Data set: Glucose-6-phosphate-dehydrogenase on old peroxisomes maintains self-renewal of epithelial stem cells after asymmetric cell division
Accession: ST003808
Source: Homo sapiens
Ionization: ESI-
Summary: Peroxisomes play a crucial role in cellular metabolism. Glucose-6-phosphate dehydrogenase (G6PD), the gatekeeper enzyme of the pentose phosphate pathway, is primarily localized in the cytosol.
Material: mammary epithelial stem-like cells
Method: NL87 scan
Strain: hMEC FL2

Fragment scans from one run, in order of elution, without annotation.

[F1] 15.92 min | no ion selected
masses: [701.100, 726.300, 730.200, 736.300, 742.800, 766.600, 785.400, 795.500, 802.900, 815.500, 819.200, 828.200, 832.000, 834.500, 854.400, 855.500, 864.400, 868.400, 870.600, 904.500]
heights: [776, 776, 777, 781, 780, 778, 777, 776, 784, 782, 779, 788, 776, 776, 777, 782, 782, 779, 999, 779]

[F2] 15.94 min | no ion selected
masses: [711.100, 744.900, 760.200, 764.800, 774.900, 783.800, 788.800, 794.000, 800.100, 816.300, 830.200, 832.700, 880.000, 882.700, 886.500, 892.700, 899.200, 905.300, 911.700, 915.500]
heights: [667, 669, 999, 670, 668, 670, 972, 668, 668, 667, 671, 673, 670, 668, 668, 668, 675, 673, 669, 668]

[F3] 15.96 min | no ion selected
masses: [732.500, 746.200, 754.100, 756.300, 758.700, 768.700, 785.000, 789.700, 792.500, 795.000, 805.200, 821.400, 841.500, 871.300, 877.700, 890.400, 894.100, 907.700, 910.400, 914.000]
heights: [780, 778, 778, 778, 781, 778, 779, 999, 781, 778, 778, 778, 779, 779, 778, 787, 782, 780, 778, 779]

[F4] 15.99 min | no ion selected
masses: [705.300, 711.800, 724.100, 727.800, 766.800, 792.900, 796.800, 814.000, 819.200, 820.400, 833.000, 836.600, 839.100, 855.500, 865.400, 869.200, 885.600, 891.600, 892.700, 917.900]
heights: [988, 994, 991, 989, 988, 999, 993, 995, 994, 997, 988, 993, 988, 990, 988, 992, 988, 988, 989, 988]

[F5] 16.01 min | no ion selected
masses: [705.600, 715.700, 719.400, 741.800, 759.200, 772.000, 784.500, 790.400, 795.500, 828.200, 841.000, 857.000, 863.300, 870.900, 873.300, 877.200, 880.800, 887.000, 893.400, 917.000]
heights: [626, 628, 627, 627, 626, 630, 626, 719, 626, 628, 630, 632, 629, 999, 841, 631, 628, 627, 629, 629]

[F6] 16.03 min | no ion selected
masses: [707.100, 711.000, 766.200, 769.600, 776.000, 783.500, 786.000, 787.100, 788.300, 788.700, 793.500, 803.400, 812.400, 816.200, 828.600, 838.700, 845.000, 864.900, 874.800, 887.500]
heights: [602, 606, 607, 601, 601, 604, 602, 602, 999, 979, 604, 601, 607, 602, 606, 603, 605, 605, 604, 629]

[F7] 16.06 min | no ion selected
masses: [706.100, 742.300, 758.700, 778.500, 781.200, 787.500, 797.500, 803.700, 807.600, 820.200, 830.000, 840.000, 847.400, 850.000, 856.400, 859.900, 866.200, 896.500, 898.700, 900.000]
heights: [805, 810, 803, 804, 805, 807, 808, 803, 807, 804, 805, 805, 806, 808, 805, 805, 811, 809, 999, 804]

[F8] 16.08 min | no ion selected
masses: [710.000, 762.600, 766.400, 769.000, 772.600, 776.200, 788.900, 798.900, 805.200, 838.000, 841.600, 844.700, 847.800, 858.900, 867.900, 868.900, 871.600, 875.200, 899.000, 910.400]
heights: [686, 686, 685, 692, 683, 683, 685, 682, 682, 683, 683, 999, 686, 686, 682, 687, 686, 683, 726, 683]

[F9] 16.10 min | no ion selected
masses: [701.600, 709.200, 721.800, 725.400, 735.300, 754.200, 760.600, 770.500, 774.300, 781.600, 821.400, 823.000, 830.500, 833.000, 849.400, 850.500, 866.700, 875.700, 899.300, 905.500]
heights: [971, 968, 969, 963, 969, 972, 967, 972, 968, 963, 999, 967, 964, 968, 963, 970, 972, 970, 965, 965]

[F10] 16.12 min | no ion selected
masses: [704.100, 716.700, 719.400, 729.400, 733.200, 735.800, 745.700, 771.800, 782.000, 789.400, 805.600, 815.200, 824.600, 834.600, 858.300, 860.800, 867.200, 870.400, 887.200, 919.800]
heights: [679, 678, 679, 681, 679, 679, 678, 678, 682, 679, 677, 703, 680, 679, 679, 680, 678, 999, 680, 679]

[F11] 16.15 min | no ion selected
masses: [711.000, 723.800, 727.400, 753.600, 773.500, 780.900, 790.900, 793.400, 800.800, 809.700, 813.500, 845.600, 852.300, 862.300, 864.000, 866.100, 882.200, 898.700, 899.300, 915.800]
heights: [726, 750, 727, 928, 726, 733, 727, 726, 725, 731, 728, 874, 725, 728, 748, 730, 727, 984, 999, 725]

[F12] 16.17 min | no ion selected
masses: [700.300, 712.900, 719.000, 755.200, 772.700, 785.400, 788.900, 797.900, 805.300, 807.800, 808.900, 814.300, 817.800, 827.700, 837.900, 844.000, 866.800, 876.700, 887.700, 890.400]
heights: [848, 846, 844, 845, 847, 848, 850, 846, 849, 845, 845, 846, 845, 851, 848, 844, 999, 850, 845, 847]
